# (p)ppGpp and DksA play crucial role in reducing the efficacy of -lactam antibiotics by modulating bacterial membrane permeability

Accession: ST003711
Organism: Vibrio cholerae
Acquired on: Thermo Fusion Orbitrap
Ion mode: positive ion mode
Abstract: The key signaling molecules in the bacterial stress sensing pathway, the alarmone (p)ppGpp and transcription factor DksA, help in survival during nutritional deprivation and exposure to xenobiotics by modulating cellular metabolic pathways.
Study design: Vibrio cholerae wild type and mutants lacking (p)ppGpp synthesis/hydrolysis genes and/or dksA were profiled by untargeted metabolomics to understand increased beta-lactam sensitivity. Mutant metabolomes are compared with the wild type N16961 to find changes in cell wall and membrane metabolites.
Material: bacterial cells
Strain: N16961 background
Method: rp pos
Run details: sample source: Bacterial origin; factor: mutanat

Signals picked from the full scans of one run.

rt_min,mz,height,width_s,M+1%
6.84,249.1850,4.3e3,11,-
6.84,149.9611,4.1e3,34,-
6.87,707.8621,1.7e4,7,-
6.87,448.9106,1.3e4,30,-
6.87,211.2057,6.0e3,18,-
6.87,134.0380,4.4e3,20,-
6.87,145.0860,3.9e3,9,-
6.90,346.1974,3.3e4,11,23
6.90,171.1016,8.3e3,43,-
6.90,167.0681,6.9e3,74,-
6.90,146.0813,5.4e3,12,-
6.90,119.0856,5.3e3,25,-
6.90,257.1360,4.7e3,78,-
6.90,216.1288,4.6e3,35,-
6.90,271.2632,4.5e3,30,-
6.93,328.2231,3.6e4,9,-
6.93,157.1224,2.9e4,525,-
6.93,282.2793,5.8e3,28,-
6.93,129.0547,5.8e3,37,-
6.93,113.0190,5.6e3,145,-
6.93,302.1445,5.4e3,50,-
6.93,486.2923,5.0e3,9,-
6.93,165.1387,4.8e3,67,-
6.93,335.8807,4.6e3,18,-
6.93,191.1431,4.3e3,14,-
6.93,348.1595,4.3e3,16,-
6.96,513.7646,1.8e4,5,-
6.96,183.1016,1.1e4,110,-
6.96,141.0909,9.9e3,27,-
6.96,360.1954,8.1e3,14,-
6.96,455.4073,7.7e3,184,-
6.96,181.0020,4.2e3,16,-
6.96,163.1482,3.1e3,16,-
6.98,393.2095,3.9e4,9,-
6.98,445.2443,3.8e4,7,39
6.98,488.2717,1.2e4,9,-
6.98,135.0441,1.2e4,16,-
6.98,501.2683,8.5e3,11,-
6.98,372.1059,8.5e3,18,-
6.98,195.0628,7.7e3,9,-
6.98,100.1122,5.8e3,82,-
6.98,173.0807,5.6e3,23,-
6.98,187.0965,5.5e3,28,-
6.98,677.2633,4.4e3,18,-
6.98,81.0530,4.1e3,16,-
6.98,77.0599,3.9e3,21,-
7.01,245.1860,3.4e4,9,-
7.01,742.3077,1.4e4,7,-
7.01,438.5764,8.7e3,11,-
7.01,475.2403,8.0e3,7,-
7.01,225.1962,5.7e3,202,-
7.01,271.9051,4.0e3,14,-
7.01,81.0172,3.9e3,23,-
7.01,136.0758,3.8e3,16,-
7.04,502.2873,3.0e4,7,-
7.04,424.1715,2.5e4,5,-
7.04,394.1975,1.9e4,5,-
7.04,531.2126,1.2e4,7,-
7.04,446.1535,1.1e4,5,-
7.04,478.1463,1.0e4,248,-
7.04,207.0995,6.7e3,11,-
7.04,447.2449,5.7e3,9,-
7.04,201.1121,4.1e3,23,-
7.04,299.2469,3.7e3,32,-
7.07,809.9073,3.6e4,5,-
7.07,269.2476,1.6e4,523,-
7.07,517.7797,1.5e4,7,-
7.07,165.0910,1.4e4,37,-
7.07,400.9032,1.2e4,9,69
7.07,142.9494,5.0e3,27,-
7.07,313.1987,4.9e3,58,-
7.07,137.0296,4.4e3,12,-
7.10,563.2729,3.6e4,9,75
7.10,481.5903,3.6e4,7,81
7.10,209.1149,2.4e4,11,-
7.10,169.1221,1.5e4,50,-
7.10,343.7046,7.7e3,9,-
7.10,236.2091,4.6e3,32,-
7.10,72.0809,3.7e3,18,-
7.13,140.1152,3.2e4,342,-
7.13,340.2596,3.2e4,7,-
7.13,362.2415,2.4e4,7,-
7.13,127.0755,2.1e4,133,-
7.13,229.1798,5.2e3,23,-
7.13,118.0945,4.9e3,20,-
7.13,159.1016,4.2e3,32,-
7.13,137.0595,4.2e3,23,-
7.16,670.3353,2.0e4,7,-
7.16,412.2397,1.8e4,7,-
7.16,342.2389,7.5e3,12,-
7.16,227.1642,5.2e3,12,-
7.16,173.0792,4.5e3,27,-
7.16,104.0707,4.0e3,23,-
7.16,153.0532,4.0e3,16,-
7.16,191.1794,3.9e3,14,-
7.19,318.1813,3.5e4,5,-
7.19,609.3120,3.2e4,5,72
7.19,751.8779,9.3e3,7,-
7.19,400.2500,8.4e3,7,-
7.19,299.0794,4.9e3,25,-
